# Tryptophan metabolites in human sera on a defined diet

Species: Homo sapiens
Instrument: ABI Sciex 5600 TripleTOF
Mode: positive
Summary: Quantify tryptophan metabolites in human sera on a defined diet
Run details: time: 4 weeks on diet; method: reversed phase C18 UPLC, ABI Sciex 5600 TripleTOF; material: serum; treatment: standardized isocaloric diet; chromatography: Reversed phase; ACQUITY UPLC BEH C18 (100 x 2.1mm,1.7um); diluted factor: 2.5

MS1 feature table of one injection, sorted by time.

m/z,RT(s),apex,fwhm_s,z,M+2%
101.068,623,1.2e2,23,-,-
183.156,623,9.7e1,39,-,-
137.108,623,7.1e1,30,-,-
161.149,626,4.9e2,9,-,-
95.093,626,2.6e2,11,-,-
353.358,626,2.4e2,25,-,-
90.515,626,2.3e2,11,-,-
261.161,626,2.1e2,9,-,-
431.314,626,2.0e2,9,-,-
141.002,626,1.9e2,39,-,-
209.174,628,1.5e2,34,-,-
157.137,628,9.8e1,11,-,-
133.113,628,7.5e1,23,-,-
309.205,630,1.9e2,32,-,-
261.139,633,2.1e2,18,-,-
417.296,637,2.9e2,16,-,-
326.268,637,1.4e2,25,-,-
453.261,637,1.3e2,21,-,-
339.216,637,1.2e2,41,-,-
163.091,637,1.1e2,53,-,-
223.192,637,6.6e1,25,-,-
335.165,639,6.1e2,14,-,-
279.189,639,6.0e2,14,-,-
353.291,639,5.0e2,14,-,-
299.172,639,4.8e2,23,-,-
368.284,639,4.6e2,32,-,-
255.188,639,4.4e2,18,-,-
305.190,639,4.2e2,23,-,-
321.203,639,3.8e2,18,-,-
451.251,639,3.8e2,18,-,-
333.261,639,3.2e2,11,-,-
205.106,639,2.7e2,11,-,-
306.239,639,2.6e2,25,-,-
371.358,639,2.1e2,18,-,-
211.154,639,2.1e2,7,-,-
253.207,639,2.0e2,30,-,-
301.178,639,1.9e2,18,-,-
342.820,639,1.6e2,21,-,-
98.992,639,1.6e2,11,-,-
163.127,639,1.5e2,30,-,-
395.378,639,1.5e2,9,-,-
382.266,639,1.4e2,21,-,-
159.979,639,1.4e2,11,-,-
414.352,639,1.2e2,14,-,-
188.074,639,1.1e2,53,-,-
158.133,639,9.8e1,16,-,-
158.017,639,8.6e1,14,-,-
248.190,642,5.0e2,21,-,-
413.267,642,3.7e2,14,-,-
126.973,642,3.5e2,11,-,-
343.250,642,2.3e2,30,-,-
461.329,642,2.1e2,21,-,-
156.982,642,1.2e2,18,-,-
165.107,642,1.0e2,44,-,-
85.001,642,8.3e1,34,-,-
332.258,644,6.0e2,21,-,-
172.150,644,2.7e2,11,-,-
123.108,644,2.3e2,9,-,-
173.149,644,1.2e2,28,-,-
200.093,644,1.1e2,23,-,-
271.293,644,1.0e2,30,-,-
221.177,646,3.8e2,21,-,-
230.171,646,1.7e2,21,-,-
93.077,646,7.6e1,39,-,-
228.219,649,4.8e2,14,-,-
118.132,649,2.3e2,23,-,-
91.061,649,2.0e2,21,-,-
191.163,649,1.4e2,21,-,-
191.125,649,1.4e2,28,-,-
213.136,651,1.2e2,32,-,-
181.140,653,2.3e2,21,-,-
364.253,653,2.3e2,32,-,-
268.133,653,1.1e2,34,-,-
302.173,653,1.1e2,37,-,-
270.310,653,1.1e2,21,-,-
74.065,653,9.0e1,145,-,-
208.194,653,7.6e1,21,-,-
235.124,653,6.9e1,16,-,-
299.267,658,6.9e2,11,-,-
215.150,658,6.4e2,18,-,-
329.234,658,5.9e2,16,1,-
373.264,658,3.4e2,28,-,-
373.318,658,3.3e2,14,-,-
351.274,658,2.8e2,48,-,-
97.968,658,2.7e2,14,-,-
56.052,658,2.3e2,37,-,-
237.135,658,1.7e2,34,-,-
381.323,658,1.5e2,30,-,-
369.282,658,1.4e2,25,-,-
360.256,658,1.4e2,21,-,-
195.158,658,1.3e2,25,-,-
323.186,658,9.8e1,25,-,-
335.222,658,9.5e1,41,-,-
211.154,658,9.2e1,28,-,-
183.155,658,7.8e1,16,-,-
315.216,662,6.2e2,16,-,-
126.973,662,3.3e2,11,-,-
153.142,662,3.2e2,21,-,-
135.129,662,2.2e2,25,-,-
293.202,662,2.1e2,21,-,-
